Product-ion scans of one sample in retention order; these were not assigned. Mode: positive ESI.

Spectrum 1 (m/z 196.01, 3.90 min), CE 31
<peaks>
150.13=1000,
164.07=97,
149.34=50
</peaks>

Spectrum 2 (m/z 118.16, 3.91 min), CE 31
<peaks>
72.08=1000
</peaks>

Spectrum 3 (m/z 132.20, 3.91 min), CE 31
<peaks>
86.10=1000
</peaks>

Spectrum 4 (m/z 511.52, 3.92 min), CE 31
<peaks>
494.34=1000,
273.58=188,
251.66=182,
229.59=139,
480.82=128,
295.47=123,
502.72=116,
458.83=113,
317.43=96,
493.72=85,
221.11=71,
449.59=60,
243.10=51,
177.06=49,
339.44=48,
207.61=46,
265.12=42
</peaks>

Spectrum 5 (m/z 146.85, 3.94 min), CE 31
<peaks>
129.02=1000,
128.07=937,
86.10=711,
100.08=346,
118.12=336,
85.02=265,
101.08=260,
115.07=134,
119.13=102,
102.07=93,
104.16=76,
87.22=67,
103.07=48,
130.03=43
</peaks>

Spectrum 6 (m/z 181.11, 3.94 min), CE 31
<peaks>
134.13=1000,
133.11=559,
149.03=318,
135.11=236,
163.08=84,
162.00=40
</peaks>

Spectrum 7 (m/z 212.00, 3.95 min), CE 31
<peaks>
193.16=1000,
194.02=861,
149.06=440,
179.04=337,
195.10=321,
177.15=296,
183.12=271,
166.04=214,
165.09=147,
184.21=139,
167.03=128,
150.12=123,
180.12=113,
175.10=108,
181.12=99,
169.14=95,
155.11=73,
153.19=72,
176.06=72,
163.10=67,
105.09=65,
151.17=64,
70.11=64,
123.11=61,
170.21=58,
137.20=54,
168.04=53,
111.13=52,
141.23=49,
127.25=47,
185.06=43,
135.20=42,
196.25=42
</peaks>

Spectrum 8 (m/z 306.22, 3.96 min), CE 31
<peaks>
288.12=1000,
289.21=105,
260.17=101,
228.13=57,
201.08=55,
242.11=48
</peaks>

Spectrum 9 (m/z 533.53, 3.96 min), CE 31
<peaks>
516.29=1000,
273.40=182,
251.53=162,
502.82=143,
295.58=141,
229.73=132,
480.76=124,
221.07=82,
317.55=79,
524.73=66,
177.10=58,
265.09=55,
207.47=54,
472.31=48,
243.10=41
</peaks>

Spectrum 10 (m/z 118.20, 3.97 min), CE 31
<peaks>
72.12=1000
</peaks>

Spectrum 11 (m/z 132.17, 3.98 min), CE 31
<peaks>
86.11=1000
</peaks>

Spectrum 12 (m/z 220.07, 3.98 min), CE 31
<peaks>
203.14=1000,
202.17=696,
126.12=187,
201.16=159
</peaks>

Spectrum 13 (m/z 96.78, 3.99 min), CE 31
<peaks>
69.17=1000,
79.12=985,
55.13=434,
67.12=130
</peaks>

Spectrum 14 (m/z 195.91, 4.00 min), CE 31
<peaks>
163.96=1000,
163.25=236,
150.13=86,
177.12=85,
178.08=71
</peaks>

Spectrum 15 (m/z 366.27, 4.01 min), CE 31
<peaks>
320.29=1000,
321.32=194,
264.26=93,
322.31=75,
293.31=69,
305.30=50,
292.23=47
</peaks>

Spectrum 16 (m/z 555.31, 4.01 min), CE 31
<peaks>
538.26=1000,
273.50=207,
251.49=206,
502.84=173,
524.84=162,
229.56=130,
295.74=127,
221.04=124,
317.59=101,
265.02=83,
243.19=81,
177.15=69,
309.11=56,
353.20=54,
207.55=52,
199.14=48,
493.37=45
</peaks>

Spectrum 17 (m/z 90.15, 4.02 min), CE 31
<peaks>
72.07=1000,
61.84=648,
73.11=91,
57.22=41
</peaks>

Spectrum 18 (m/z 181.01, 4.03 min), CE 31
<peaks>
134.15=1000,
133.15=620,
148.96=310,
135.11=187,
163.07=113
</peaks>

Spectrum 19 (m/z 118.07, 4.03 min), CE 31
<peaks>
72.10=1000
</peaks>

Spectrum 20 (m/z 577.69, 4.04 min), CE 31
<peaks>
560.17=1000,
560.80=460,
273.54=406,
295.63=328,
251.47=326,
525.01=321,
546.85=319,
221.07=303,
229.51=251,
515.78=166,
243.04=150,
265.08=143,
317.49=131,
177.16=107,
207.57=95,
199.08=89,
353.13=87,
309.01=78,
427.54=76,
493.47=73,
471.54=72,
559.49=70,
538.24=65,
502.71=59,
230.18=59,
339.50=52,
405.81=51,
396.97=50,
383.67=47,
449.52=46,
283.30=44,
361.99=42
</peaks>

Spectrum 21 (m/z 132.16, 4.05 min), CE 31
<peaks>
86.13=1000
</peaks>

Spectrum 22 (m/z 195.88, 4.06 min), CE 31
<peaks>
163.98=1000,
163.24=231,
177.07=109,
178.05=77,
134.15=48,
135.14=43
</peaks>

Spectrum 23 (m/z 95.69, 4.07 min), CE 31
<peaks>
67.05=1000,
63.27=124,
68.02=122,
77.14=66,
53.26=44
</peaks>

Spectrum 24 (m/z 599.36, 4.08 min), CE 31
<peaks>
582.38=1000,
273.58=298,
568.87=292,
546.69=233,
221.12=231,
251.55=230,
229.59=203,
295.60=184,
581.69=118,
265.07=111,
243.05=108,
177.10=101,
317.61=98,
309.15=83,
199.08=82,
339.56=81,
538.18=81,
537.38=70,
207.57=66,
515.56=60,
493.49=55,
547.38=53,
427.61=52,
353.10=51,
449.59=50,
405.36=47,
471.26=45,
524.76=44
</peaks>

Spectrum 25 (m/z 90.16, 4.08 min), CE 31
<peaks>
72.02=1000,
61.50=346,
62.19=314,
73.19=44
</peaks>

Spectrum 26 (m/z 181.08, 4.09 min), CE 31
<peaks>
134.11=1000,
133.12=592,
148.99=340,
135.10=190,
163.06=75,
162.01=48,
132.35=47
</peaks>

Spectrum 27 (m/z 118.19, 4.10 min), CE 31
<peaks>
72.14=1000
</peaks>

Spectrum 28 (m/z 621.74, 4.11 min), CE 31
<peaks>
604.22=1000,
568.89=368,
273.61=351,
590.67=340,
604.87=337,
221.11=287,
229.59=237,
251.53=218,
295.48=193,
317.44=151,
591.28=151,
243.02=149,
603.59=132,
264.94=129,
309.15=115,
515.54=111,
339.44=109,
559.46=100,
397.14=88,
560.23=86,
582.15=83,
361.42=83,
207.52=74,
353.24=70,
493.76=69,
199.09=68,
546.58=66,
441.11=64,
383.38=62,
449.79=59,
327.14=58,
427.72=58,
493.08=55,
283.22=55,
177.08=55,
405.68=54
</peaks>

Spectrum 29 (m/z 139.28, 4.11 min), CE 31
<peaks>
69.05=1000,
121.07=364,
83.06=120,
139.15=52,
95.16=52,
97.06=48
</peaks>

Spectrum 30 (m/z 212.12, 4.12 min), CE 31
<peaks>
195.05=1000,
193.12=84
</peaks>

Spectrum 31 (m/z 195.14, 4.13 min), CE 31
<peaks>
134.16=1000,
135.11=181,
133.29=47
</peaks>

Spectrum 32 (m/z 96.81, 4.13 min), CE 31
<peaks>
79.16=1000,
69.18=938,
55.08=660,
67.13=156,
68.53=120,
97.20=80
</peaks>

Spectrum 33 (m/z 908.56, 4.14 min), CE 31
<peaks>
840.56=1000,
834.71=487,
738.55=363,
637.05=340,
795.12=339,
538.06=261,
707.25=215,
693.66=122,
579.18=86,
723.60=60,
833.83=50,
708.32=49,
624.41=45
</peaks>

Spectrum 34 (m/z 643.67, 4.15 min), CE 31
<peaks>
626.14=1000,
612.84=460,
590.73=372,
251.53=325,
229.60=307,
295.26=299,
221.05=292,
273.53=272,
626.77=264,
625.46=187,
537.53=175,
243.06=163,
515.65=161,
265.01=155,
317.50=123,
353.06=122,
427.66=120,
309.05=103,
396.90=95,
339.54=95,
207.56=90,
582.22=86,
493.63=84,
581.38=82,
326.41=68,
591.37=67,
199.10=67,
559.58=65,
282.10=63,
361.55=58,
440.98=54,
283.20=53,
568.77=52,
426.94=52,
272.67=51,
449.65=47
</peaks>

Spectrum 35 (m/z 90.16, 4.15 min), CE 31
<peaks>
72.09=1000,
62.02=615,
61.21=202,
58.16=58,
73.13=54,
57.17=53
</peaks>

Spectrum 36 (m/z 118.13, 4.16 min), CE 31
<peaks>
72.10=1000
</peaks>

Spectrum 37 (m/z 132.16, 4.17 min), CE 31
<peaks>
86.10=1000
</peaks>

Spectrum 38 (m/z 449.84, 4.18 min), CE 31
<peaks>
438.27=1000,
404.31=46
</peaks>

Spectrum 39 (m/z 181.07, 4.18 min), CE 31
<peaks>
134.15=1000,
133.16=615,
148.97=433,
135.14=210,
163.10=102,
162.04=52,
132.32=49
</peaks>

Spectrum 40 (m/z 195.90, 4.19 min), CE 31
<peaks>
163.96=1000,
134.10=173,
163.22=143,
135.16=97,
178.02=82,
177.08=73
</peaks>

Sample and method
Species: Rattus norvegicus
Instrument: Thermo Q Exactive Orbitrap
Run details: method: positive mode, reversed phase C18-PFP; material: brain tissue; chromatography: Reversed phase; ACE Excel 2 C18-PFP (100 x 2.1mm, 2um)
Title: Cocaine administration and withdrawal
